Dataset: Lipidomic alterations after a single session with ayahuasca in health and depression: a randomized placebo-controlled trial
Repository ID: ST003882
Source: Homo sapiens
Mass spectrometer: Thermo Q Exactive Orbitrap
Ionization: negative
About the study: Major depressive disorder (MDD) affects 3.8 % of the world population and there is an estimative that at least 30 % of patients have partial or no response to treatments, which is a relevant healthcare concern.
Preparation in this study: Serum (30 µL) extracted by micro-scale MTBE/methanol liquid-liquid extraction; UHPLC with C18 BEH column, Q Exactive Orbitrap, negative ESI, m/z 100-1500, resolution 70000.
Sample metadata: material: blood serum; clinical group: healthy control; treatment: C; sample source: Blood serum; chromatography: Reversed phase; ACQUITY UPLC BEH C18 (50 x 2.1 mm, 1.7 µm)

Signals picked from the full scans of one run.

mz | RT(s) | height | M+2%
188.972 | 806 | 3.0e5 | -
448.037 | 806 | 2.6e5 | -
427.002 | 807 | 4.5e5 | -
590.940 | 807 | 4.2e5 | -
219.999 | 807 | 4.2e5 | -
502.988 | 807 | 3.7e5 | -
576.948 | 807 | 3.3e5 | -
860.993 | 807 | 3.1e5 | -
785.007 | 807 | 2.9e5 | -
206.980 | 807 | 2.8e5 | -
779.993 | 807 | 2.5e5 | -
421.051 | 807 | 2.4e5 | -
570.925 | 807 | 1.9e5 | -
472.969 | 808 | 4.6e5 | -
575.954 | 808 | 3.3e5 | -
583.029 | 808 | 3.2e5 | -
542.991 | 808 | 3.1e5 | -
764.974 | 808 | 2.6e5 | -
535.956 | 808 | 2.5e5 | -
367.997 | 808 | 2.4e5 | -
525.018 | 808 | 2.4e5 | -
630.959 | 808 | 2.2e5 | -
700.980 | 808 | 2.2e5 | -
461.239 | 808 | 2.1e5 | -
139.007 | 808 | 2.0e5 | -
508.937 | 808 | 1.8e5 | -
748.919 | 809 | 3.9e5 | -
434.948 | 809 | 3.9e5 | -
732.945 | 809 | 3.8e5 | -
173.957 | 809 | 2.5e5 | -
352.918 | 809 | 2.1e5 | -
405.213 | 809 | 1.5e5 | -
141.011 | 809 | 3.5e5 | -
157.035 | 809 | 3.0e5 | -
361.187 | 809 | 2.1e5 | -
225.113 | 809 | 2.0e5 | -
461.005 | 809 | 1.7e5 | -
363.008 | 810 | 4.0e5 | -
425.040 | 810 | 3.4e5 | -
601.006 | 810 | 3.3e5 | -
536.271 | 810 | 2.2e5 | -
459.260 | 810 | 2.1e5 | -
285.134 | 810 | 1.8e5 | -
275.150 | 810 | 1.7e5 | -
228.205 | 810 | 1.3e5 | -
618.977 | 811 | 4.5e5 | -
502.028 | 811 | 3.7e5 | -
217.020 | 811 | 3.4e5 | -
572.944 | 811 | 2.6e5 | -
301.002 | 811 | 2.6e5 | -
636.975 | 811 | 2.5e5 | -
457.245 | 811 | 1.6e5 | -
452.214 | 811 | 1.4e5 | -
221.999 | 812 | 4.2e5 | -
536.974 | 812 | 4.0e5 | -
376.987 | 812 | 3.6e5 | -
763.012 | 812 | 2.5e5 | -
333.155 | 812 | 1.8e5 | -
359.084 | 812 | 1.5e5 | -
225.149 | 812 | 1.2e5 | -
343.176 | 812 | 2.2e5 | -
594.313 | 812 | 2.1e5 | -
450.198 | 812 | 2.0e5 | -
196.994 | 812 | 1.9e5 | -
496.240 | 812 | 1.8e5 | -
508.357 | 812 | 1.7e5 | -
234.976 | 813 | 3.1e5 | -
387.202 | 813 | 2.9e5 | -
409.163 | 813 | 2.0e5 | -
264.946 | 814 | 4.2e5 | -
333.192 | 814 | 1.8e5 | -
345.228 | 814 | 1.5e5 | -
371.171 | 814 | 1.3e5 | -
204.993 | 814 | 1.2e5 | -
174.992 | 815 | 4.5e5 | -
257.139 | 815 | 2.6e5 | -
375.166 | 815 | 1.9e5 | -
299.186 | 815 | 1.3e5 | -
303.145 | 815 | 1.2e5 | -
125.900 | 815 | 1.2e5 | -
401.218 | 815 | 2.5e5 | -
675.995 | 815 | 2.2e5 | -
387.166 | 815 | 2.1e5 | -
429.212 | 815 | 2.0e5 | -
317.197 | 815 | 1.9e5 | -
413.219 | 815 | 1.7e5 | -
353.137 | 815 | 1.6e5 | -
227.092 | 815 | 1.5e5 | -
226.145 | 815 | 1.4e5 | -
380.033 | 815 | 1.4e5 | -
503.286 | 815 | 1.4e5 | -
153.092 | 815 | 1.3e5 | -
141.011 | 816 | 3.1e5 | -
467.205 | 816 | 2.4e5 | -
131.071 | 816 | 2.0e5 | -
475.255 | 816 | 2.0e5 | -
213.113 | 816 | 1.9e5 | -
375.239 | 816 | 1.9e5 | -
415.197 | 816 | 1.6e5 | -
289.129 | 816 | 1.2e5 | -
670.574 | 817 | 2.7e5 | -
445.244 | 817 | 2.7e5 | -
375.202 | 817 | 2.7e5 | -
531.318 | 817 | 1.9e5 | -
403.234 | 817 | 1.8e5 | -
371.207 | 817 | 1.6e5 | -
447.260 | 817 | 1.5e5 | -
682.012 | 817 | 1.5e5 | -
848.958 | 817 | 1.4e5 | -
363.203 | 817 | 1.3e5 | -
520.996 | 817 | 9.4e4 | -
216.915 | 817 | 4.5e5 | -
489.270 | 817 | 2.9e5 | -
433.244 | 817 | 2.4e5 | -
433.208 | 817 | 2.0e5 | -
171.020 | 817 | 1.8e5 | -
241.039 | 817 | 1.5e5 | -
491.286 | 817 | 1.4e5 | -
515.322 | 817 | 1.3e5 | -
477.270 | 817 | 1.3e5 | -
391.197 | 818 | 1.6e5 | -
397.163 | 818 | 1.3e5 | -
159.015 | 818 | 1.2e5 | -
141.023 | 819 | 3.6e5 | -
776.615 | 819 | 3.0e5 | -
687.571 | 819 | 2.8e5 | -
473.276 | 819 | 2.8e5 | -
751.568 | 819 | 2.6e5 | -
357.192 | 819 | 2.4e5 | -
243.160 | 819 | 1.9e5 | -
220.011 | 819 | 1.8e5 | -
347.171 | 819 | 1.2e5 | -
125.900 | 820 | 3.0e5 | -
275.150 | 820 | 2.6e5 | -
340.203 | 820 | 1.5e5 | -
429.249 | 820 | 1.3e5 | -
141.008 | 820 | 1.2e5 | -
127.897 | 820 | 1.2e5 | -
313.129 | 820 | 1.2e5 | -
315.181 | 820 | 1.1e5 | -
202.997 | 820 | 3.2e5 | -
525.018 | 820 | 1.3e5 | -
459.970 | 820 | 9.9e4 | -
636.974 | 821 | 1.6e5 | -
253.144 | 821 | 1.3e5 | -
283.155 | 821 | 1.2e5 | -
197.118 | 821 | 1.0e5 | -
359.084 | 821 | 9.2e4 | -
779.589 | 822 | 3.4e5 | -
247.014 | 822 | 2.6e5 | -
141.024 | 822 | 1.6e5 | -
285.135 | 822 | 1.4e5 | -
383.014 | 822 | 8.9e4 | -
221.067 | 822 | 8.3e4 | -
136.863 | 823 | 2.6e5 | -
141.061 | 823 | 1.8e5 | -
753.566 | 823 | 1.3e5 | -
127.996 | 823 | 9.1e4 | -
149.061 | 823 | 8.9e4 | -
357.156 | 823 | 1.1e5 | -
329.016 | 823 | 7.3e4 | -
171.027 | 824 | 1.6e5 | -
417.322 | 824 | 1.3e5 | -
140.973 | 824 | 1.2e5 | -
174.002 | 825 | 2.9e5 | -
173.082 | 825 | 2.1e5 | -
198.113 | 825 | 9.9e4 | -
352.917 | 826 | 3.9e5 | -
440.937 | 826 | 1.5e5 | -
172.106 | 826 | 1.3e5 | -
204.993 | 826 | 1.2e5 | -
213.016 | 826 | 1.1e5 | -
311.259 | 826 | 7.9e4 | -
361.187 | 826 | 7.6e4 | -
358.934 | 826 | 4.4e5 | -
434.920 | 826 | 2.7e5 | -
125.900 | 826 | 1.8e5 | -
137.036 | 826 | 9.6e4 | -
292.905 | 826 | 7.5e4 | -
178.963 | 827 | 3.0e5 | -
117.019 | 827 | 2.8e5 | -
282.948 | 827 | 1.9e5 | -
178.951 | 827 | 1.8e5 | -
290.169 | 827 | 9.7e4 | -
167.071 | 827 | 8.4e4 | -
374.908 | 827 | 7.5e4 | -
141.055 | 827 | 6.9e4 | -
260.873 | 828 | 8.7e4 | -
147.963 | 829 | 1.3e5 | -
309.032 | 829 | 8.4e4 | -
142.012 | 829 | 7.4e4 | -
148.970 | 830 | 1.8e5 | -
257.212 | 831 | 8.4e4 | -
225.796 | 831 | 7.7e4 | -
375.202 | 831 | 7.6e4 | -
270.252 | 831 | 7.0e4 | -
229.181 | 832 | 7.8e4 | -
122.025 | 832 | 7.5e4 | -
329.233 | 832 | 7.0e4 | -
160.911 | 833 | 7.3e4 | -
550.840 | 833 | 6.9e4 | -
308.993 | 835 | 8.5e4 | -
169.123 | 836 | 7.1e4 | -
